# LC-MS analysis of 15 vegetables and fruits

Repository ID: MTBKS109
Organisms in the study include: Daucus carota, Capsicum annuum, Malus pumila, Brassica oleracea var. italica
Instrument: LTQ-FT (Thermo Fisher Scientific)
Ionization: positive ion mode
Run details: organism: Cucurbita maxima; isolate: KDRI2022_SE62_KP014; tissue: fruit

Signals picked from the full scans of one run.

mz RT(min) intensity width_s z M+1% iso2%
401.159 46.86 2.9e4 15 - - -
295.117 46.86 1.9e4 15 - - -
778.176 46.86 1.1e4 15 - - -
383.149 46.86 9.4e3 12 - - -
562.248 46.86 9.2e3 11 - - -
539.172 46.90 6.8e3 39 - - -
377.179 46.90 6.4e3 11 - - -
555.145 46.90 3.9e3 39 - - -
355.138 46.94 1.2e4 20 - - -
553.303 47.01 2.7e4 15 - - -
418.279 47.01 2.6e4 20 - - -
391.284 47.01 2.1e4 2197 - - -
502.192 47.01 5.6e3 15 - - -
511.252 47.07 7.8e3 17 - - -
209.153 47.15 3.7e4 18 - - -
536.269 47.15 2.5e4 18 - - -
475.217 47.15 2.2e4 22 - - -
847.063 47.15 6.6e3 62 - - -
419.227 47.23 4.8e4 20 - - -
436.254 47.23 2.7e4 15 - - -
610.566 47.23 9.0e3 148 - - -
251.185 47.23 8.5e3 32 - - -
387.203 47.23 8.0e3 19 - - -
670.705 47.23 5.5e3 97 - - -
664.272 47.32 2.3e4 40 - - -
647.270 47.32 2.0e4 19 - - -
663.266 47.32 2.0e4 48 - - -
449.177 47.32 1.4e4 19 - - -
409.186 47.32 1.3e4 19 - - -
444.222 47.32 9.7e3 19 - - -
1124.094 47.32 6.0e3 23 - - -
472.255 47.40 1.0e4 24 - - -
436.144 47.40 4.2e3 19 - - -
751.766 47.54 5.8e3 106 - - -
665.172 47.64 4.9e3 34 - - -
467.131 47.72 4.0e4 26 - - -
451.157 47.72 3.2e4 21 - - -
693.279 47.72 1.2e4 32 - - -
674.481 47.72 1.0e4 37 - - -
490.228 47.72 8.4e3 27 - - -
441.837 47.72 5.7e3 41 - - -
436.337 47.72 3.8e3 72 - - -
319.283 47.81 4.6e3 21 - - -
749.417 47.81 4.5e3 64 - - -
352.233 47.90 5.2e3 45 - - -
392.228 47.99 4.9e4 16 - - -
473.202 47.99 1.3e4 27 - - -
331.321 47.99 3.0e3 41 - - -
526.218 48.08 2.6e4 21 - - -
962.238 48.08 7.9e3 59 - - -
683.290 48.16 1.7e4 28 - - -
476.250 48.16 1.3e4 46 1 40 -
542.216 48.32 1.3e4 23 - - -
349.201 48.32 1.3e4 13 - - -
389.180 48.32 1.2e4 15 - - -
534.216 48.32 6.0e3 20 - - -
390.228 48.37 1.2e4 13 1 26 -
775.239 48.41 2.7e4 16 1 46 -
791.215 48.41 2.6e4 27 - - -
549.196 48.41 2.2e4 12 - - -
753.258 48.41 2.2e4 27 1 35 -
383.206 48.41 2.0e4 12 - - -
371.207 48.41 1.4e4 20 - - -
736.438 48.46 4.8e3 26 - - -
536.285 48.52 9.8e3 11 - - -
527.221 48.52 5.5e3 20 - - -
469.264 48.58 2.9e4 14 - - -
512.304 48.58 4.3e3 17 - - -
795.343 48.64 1.9e4 20 1 53 -
474.197 48.64 1.6e4 14 - - -
489.228 48.64 1.5e4 17 1 51 -
505.204 48.64 1.3e4 17 - - -
515.248 48.64 1.0e4 17 - - -
441.212 48.64 5.3e3 23 - - -
385.186 48.70 7.6e3 16 - - -
504.271 48.70 3.4e3 15 - - -
473.218 48.76 3.3e4 13 - - -
484.274 48.76 2.4e4 22 1 25 -
445.204 48.80 2.7e4 12 - - -
461.178 48.80 2.5e4 18 1 24 -
862.463 48.80 2.0e4 8 - - -
468.280 48.80 1.9e4 12 - - -
901.406 48.80 1.9e4 11 - - -
896.447 48.80 1.5e4 15 - - -
867.422 48.80 1.4e4 12 - - -
935.391 48.80 1.2e4 19 - - -
423.221 48.80 9.6e3 18 - - -
295.102 48.80 8.7e3 12 - - -
476.134 48.80 8.2e3 15 - - -
454.265 48.80 6.6e3 15 - - -
611.605 48.80 4.5e3 25 - - -
479.188 48.85 5.0e4 19 1 24 -
474.233 48.85 3.0e4 19 1 22 -
495.161 48.85 3.0e4 19 1 24 -
488.248 48.85 1.6e4 19 - - -
392.228 48.85 6.3e3 19 - - -
500.248 48.90 1.4e4 24 - - -
439.196 48.90 1.3e4 15 1 33 -
407.154 48.90 6.0e3 12 - - -
527.168 48.90 5.7e3 27 - - -
665.280 48.95 5.3e4 21 - - -
415.196 48.95 2.6e4 17 - - -
845.720 48.95 6.4e3 15 - - -
483.218 48.95 4.2e3 15 - - -
461.238 49.01 1.5e4 27 - - -
448.211 49.01 1.0e4 46 - - -
321.144 49.01 9.1e3 12 - - -
634.298 49.01 8.4e3 18 - - -
453.161 49.01 7.5e3 20 - - -
513.232 49.08 2.4e4 17 - - -
195.088 49.08 4.1e3 149 - - -
209.154 49.15 4.5e3 44 - - -
307.103 49.15 3.2e3 22 - - -
710.338 49.31 4.8e4 24 1 41 -
695.293 49.31 3.0e4 28 1 38 -
511.203 49.31 2.8e4 19 - - -
614.738 49.31 1.9e4 377 - - -
673.218 49.31 1.8e4 97 - - -
647.270 49.31 1.7e4 14 - - -
671.961 49.31 1.1e4 100 - - -
473.201 49.31 1.0e4 19 - - -
962.250 49.31 6.4e3 31 - - -
839.160 49.31 5.7e3 55 - - -
670.712 49.31 5.6e3 63 - - -
678.949 49.31 3.9e3 30 - - -
612.644 49.38 1.5e4 252 - - -
747.085 49.38 1.2e4 161 - - -
846.069 49.38 6.3e3 130 - - -
1122.356 49.38 5.1e3 50 - - -
749.420 49.38 4.1e3 61 - - -
279.158 49.38 4.1e3 86 - - -
383.206 49.54 1.6e4 41 - - -
440.249 49.54 1.4e4 15 - - -
464.249 49.54 6.8e3 20 - - -
380.227 49.54 3.1e3 30 - - -
693.275 49.63 2.0e4 24 - - -
675.267 49.63 7.4e3 23 - - -
874.113 49.72 2.7e4 23 3 172 -
481.204 49.72 1.3e4 17 - - -
793.328 49.72 1.2e4 32 - - -
674.481 49.72 9.2e3 75 - - -
347.185 49.72 7.2e3 27 - - -
388.212 49.80 4.4e3 27 - - -
419.190 49.86 5.5e3 21 - - -
495.161 49.92 1.3e4 15 - - -
488.249 49.92 7.5e3 15 - - -
522.290 49.97 3.3e4 15 1 26 -
527.246 49.97 2.0e4 15 - - -
502.264 49.97 2.0e4 19 - - -
474.232 49.97 2.0e4 19 1 27 -
479.188 49.97 1.6e4 19 - - -
649.286 49.97 1.6e4 19 1 32 -
966.123 49.97 3.7e3 35 - - -
663.266 50.01 8.9e3 17 - - -
473.201 50.01 8.5e3 17 - - -
709.309 50.06 1.1e4 13 1 52 -
515.248 50.15 2.0e4 19 1 29 -
351.180 50.15 1.0e4 13 - - -
221.189 50.15 7.0e3 25 - - -
671.287 50.15 5.7e3 10 - - -
401.253 50.19 2.7e4 16 - - -
464.321 50.19 1.7e4 16 - - -
530.260 50.19 9.9e3 13 - - -
450.308 50.19 7.2e3 16 - - -
513.235 50.19 6.9e3 16 - - -
375.164 50.19 5.1e3 13 - - -
967.419 50.23 7.2e3 256 - - -
690.419 50.23 6.1e3 99 - - -
463.194 50.27 2.1e4 15 - - -
470.295 50.27 1.5e4 12 - - -
750.203 50.27 1.3e4 37 - - -
295.102 50.27 1.2e4 15 - - -
867.498 50.27 1.2e4 9 - - -
204.086 50.27 7.2e3 1698 - - -
525.232 50.27 6.6e3 18 - - -
449.197 50.27 5.7e3 12 - - -
447.220 50.33 2.9e4 15 - - -
425.237 50.33 1.6e4 15 - - -
484.273 50.33 7.8e3 12 - - -
456.280 50.33 7.7e3 15 - - -
847.070 50.33 5.3e3 43 - - -
784.304 50.33 5.0e3 13 - - -
190.071 50.33 4.8e3 29 - - -
465.186 50.39 1.0e4 16 - - -
305.123 50.39 5.6e3 19 - - -
250.209 50.39 3.4e3 118 - - -
681.274 50.45 3.4e4 19 1 35 -
673.218 50.45 1.4e4 125 - - -
319.284 50.45 3.9e3 122 - - -
459.222 50.50 3.5e4 18 1 31 -
841.349 50.50 1.3e4 15 1 53 -
615.793 50.50 6.2e3 85 - - -
494.260 50.50 5.1e3 20 - - -
391.341 50.54 3.1e3 43 - - -
281.101 50.59 1.9e4 17 - - -
651.302 50.63 2.1e4 34 1 41 -
349.164 50.63 5.6e3 12 - - -
441.173 50.63 4.6e3 30 - - -
473.202 50.68 1.6e4 15 - - -
493.181 50.68 1.5e4 15 - - -
333.144 50.68 1.1e4 15 - - -
441.873 50.68 4.3e3 12 - - -
461.201 50.73 1.8e4 17 - - -
579.242 50.73 8.5e3 17 - - -
331.321 50.73 3.1e3 60 - - -
483.184 50.78 1.5e4 17 - - -
499.157 50.78 1.5e4 17 - - -
536.269 50.78 1.3e4 14 - - -
498.223 50.78 1.3e4 14 1 26 -
307.103 50.78 4.3e3 17 - - -
371.224 50.78 4.2e3 19 - - -
519.241 50.83 1.1e4 17 - - -
736.449 50.83 3.6e3 32 - - -
792.687 50.91 2.4e4 20 - - -
792.434 50.91 2.3e4 23 2 75 -
792.186 50.91 1.4e4 14 - - -
562.071 50.91 3.9e3 41 - - -
516.207 50.96 1.5e4 17 - - -
846.068 50.96 4.8e3 26 - - -
789.256 51.01 3.7e4 13 - - -
767.275 51.01 3.4e4 17 - - -
563.213 51.01 3.2e4 14 - - -
805.234 51.01 3.1e4 13 - - -
356.206 51.01 2.7e4 22 - - -
581.259 51.01 2.6e4 17 - - -
598.285 51.01 1.4e4 17 - - -
457.206 51.01 1.2e4 22 - - -
325.084 51.01 4.1e3 18 - - -
649.286 51.07 2.2e4 26 1 39 -
441.245 51.07 7.4e3 18 - - -
295.117 51.07 6.6e3 17 - - -
613.689 51.12 1.2e4 28 - - -
747.085 51.12 1.1e4 83 - - -
881.343 51.12 5.0e3 25 - - -
659.270 51.20 3.7e4 18 1 37 -
1114.412 51.20 3.7e4 15 - - -
817.293 51.20 3.1e4 15 - - -
281.102 51.20 2.3e4 15 - - -
594.255 51.20 2.0e4 18 - - -
580.238 51.20 1.7e4 22 - - -
466.264 51.20 1.6e4 18 - - -
610.249 51.20 1.5e4 18 - - -
675.749 51.20 1.5e4 237 - - -
675.268 51.20 1.2e4 15 - - -
369.133 51.20 1.1e4 18 - - -
748.639 51.20 9.2e3 143 - - -
671.962 51.20 8.9e3 74 - - -
709.269 51.20 8.6e3 15 - - -
649.116 51.20 8.3e3 21 - - -
610.565 51.20 8.0e3 79 - - -
314.588 51.20 7.4e3 11 - - -
271.096 51.20 6.6e3 18 - - -
253.086 51.20 3.9e3 32 - - -
533.258 51.31 1.9e4 17 - - -
839.168 51.31 5.1e3 67 - - -
550.287 51.31 5.0e3 18 - - -
173.030 51.31 3.2e3 73 - - -
391.195 51.42 1.6e4 16 - - -
426.233 51.42 1.2e4 13 - - -
307.101 51.42 4.2e3 14 - - -
331.204 51.48 2.2e4 21 1 24 -
469.206 51.48 1.9e4 17 - - -
368.191 51.48 1.5e4 18 - - -
333.155 51.54 7.9e3 15 - - -
473.165 51.54 4.5e3 15 - - -
266.102 51.54 3.9e3 14 - - -
807.344 51.60 5.0e4 18 1 48 -
199.987 51.60 1.0e4 26 - - -
227.983 51.60 7.4e3 22 - - -
330.068 51.60 5.6e3 40 - - -
279.159 51.60 4.0e3 176 - - -
663.265 51.67 4.8e4 18 1 34 -
823.340 51.67 8.4e3 15 - - -
560.264 51.67 7.5e3 24 - - -
615.788 51.67 5.3e3 34 - - -
498.223 51.78 2.0e4 20 1 25 -
311.112 51.78 5.6e3 16 - - -
509.238 51.78 4.3e3 11 - - -
163.133 51.78 4.2e3 19 - - -
634.343 51.83 4.4e4 19 1 37 -
672.323 51.83 1.2e4 14 - - -
655.295 51.83 1.2e4 11 - - -
417.153 51.83 7.8e3 12 - - -
617.162 51.88 4.4e4 14 1 31 13
601.189 51.88 2.9e4 14 1 32 -
455.264 51.88 1.8e4 14 - - -
631.274 51.88 7.4e3 15 1 30 -
333.299 51.88 5.1e3 296 - - -
610.247 51.88 4.0e3 11 - - -
670.705 51.98 4.7e3 67 - - -
693.273 52.03 9.9e3 19 - - -
616.258 52.07 3.5e4 16 1 36 -
621.215 52.07 1.8e4 13 - - -
637.188 52.07 1.4e4 16 - - -
647.271 52.07 9.6e3 19 - - -
461.165 52.11 1.6e4 16 - - -
613.699 52.11 8.0e3 15 - - -
368.628 52.11 7.4e3 13 - - -
679.255 52.15 2.6e4 16 1 26 -
459.200 52.15 2.4e4 16 1 26 -
649.285 52.15 2.0e4 34 1 44 -
657.275 52.15 1.8e4 16 - - -
752.218 52.15 1.6e4 16 - - -
441.190 52.15 1.6e4 10 - - -
393.154 52.15 1.5e4 16 - - -
695.230 52.15 1.1e4 12 - - -
665.279 52.15 8.9e3 22 - - -
375.143 52.15 7.1e3 12 - - -
266.232 52.15 4.9e3 119 - - -
751.213 52.19 6.1e3 12 - - -
648.274 52.19 4.3e3 11 - - -
751.773 52.19 4.2e3 60 - - -
747.084 52.23 9.6e3 39 - - -
750.979 52.23 3.4e3 28 - - -
466.264 52.29 3.0e4 19 - - -
487.253 52.36 9.9e3 14 - - -
389.362 52.36 2.9e3 26 - - -
667.296 52.43 2.3e4 21 1 37 -
690.258 52.43 4.6e3 17 - - -
359.263 52.50 3.0e3 41 - - -
515.190 52.62 2.2e4 15 1 31 -
497.180 52.62 1.4e4 13 - - -
694.270 52.62 1.1e4 9 - - -
736.420 52.62 4.0e3 47 - - -
674.482 52.70 7.6e3 11 - - -
526.219 52.70 4.3e3 22 - - -
631.275 52.76 1.0e4 22 - - -
549.196 52.82 3.2e4 17 1 34 -
571.178 52.82 7.5e3 14 - - -
962.243 52.82 7.4e3 24 - - -
967.424 52.82 5.8e3 52 - - -
667.297 52.94 2.0e4 24 1 40 -
469.206 52.94 9.6e3 14 - - -
690.391 52.94 4.4e3 34 - - -
1120.590 53.06 5.4e3 22 - - -
845.079 53.11 3.9e3 21 - - -
224.185 53.31 1.8e4 24 - - -
665.281 53.31 9.2e3 27 - - -
645.250 53.31 7.4e3 15 - - -
229.141 53.37 9.3e3 24 - - -
461.217 53.37 9.0e3 12 - - -
641.277 53.42 1.3e4 12 - - -
635.270 53.42 8.2e3 30 - - -
355.138 53.42 8.2e3 18 - - -
964.821 53.42 8.0e3 102 - - -
610.563 53.42 6.4e3 227 - - -
471.149 53.42 4.3e3 12 - - -
614.738 53.47 1.2e4 574 - - -
747.085 53.47 9.3e3 169 - - -
671.960 53.47 7.9e3 164 - - -
488.176 53.47 5.9e3 18 - - -
612.644 53.51 1.1e4 120 - - -
538.217 53.73 1.2e4 18 - - -
839.159 53.73 4.6e3 77 - - -
455.263 53.82 1.7e4 18 - - -
349.202 53.92 3.7e3 13 - - -
319.284 53.92 3.0e3 55 - - -
665.281 53.99 2.1e4 19 1 30 -
173.030 53.99 3.1e3 61 - - -
477.231 54.04 2.2e4 13 - - -
615.791 54.09 5.6e3 135 - - -
845.081 54.09 3.4e3 23 - - -
365.195 54.26 4.3e4 20 1 19 -
619.275 54.26 3.9e4 29 1 41 -
544.275 54.26 1.5e4 20 - - -
673.218 54.26 1.4e4 108 - - -
347.185 54.26 8.7e3 13 - - -
736.418 54.26 4.5e3 40 - - -
793.326 54.31 2.5e4 17 1 54 -
1124.115 54.31 4.2e3 20 - - -
633.293 54.36 2.2e4 23 1 47 -
401.159 54.36 1.8e4 16 - - -
295.117 54.36 8.9e3 13 - - -
962.236 54.36 7.1e3 70 - - -
663.136 54.36 6.1e3 13 - - -
847.061 54.42 5.0e3 56 - - -
631.273 54.42 4.4e3 25 - - -
1120.614 54.42 4.0e3 25 - - -
281.117 54.53 7.5e3 19 - - -
331.320 54.53 3.8e3 28 - - -
641.316 54.58 8.9e3 12 - - -
846.068 54.58 4.3e3 16 - - -
537.288 54.63 7.8e3 13 - - -
670.706 54.63 3.9e3 38 - - -
251.185 54.67 3.9e3 10 - - -
600.294 54.75 1.5e4 25 1 31 -
615.797 54.75 4.6e3 13 - - -
196.017 54.79 7.6e3 559 - - -
674.481 54.79 7.4e3 55 - - -
748.639 54.79 7.4e3 14 - - -
661.287 54.94 2.1e4 19 - - -
847.069 54.94 4.6e3 25 - - -
649.285 55.05 4.0e4 16 1 40 -
593.222 55.05 3.0e4 17 1 26 -
610.249 55.05 2.8e4 17 1 41 -
665.280 55.05 1.6e4 25 1 43 -
631.177 55.05 1.5e4 16 1 31 -
615.203 55.05 1.4e4 14 - - -
563.212 55.05 9.9e3 22 1 38 -
580.237 55.05 9.5e3 16 - - -
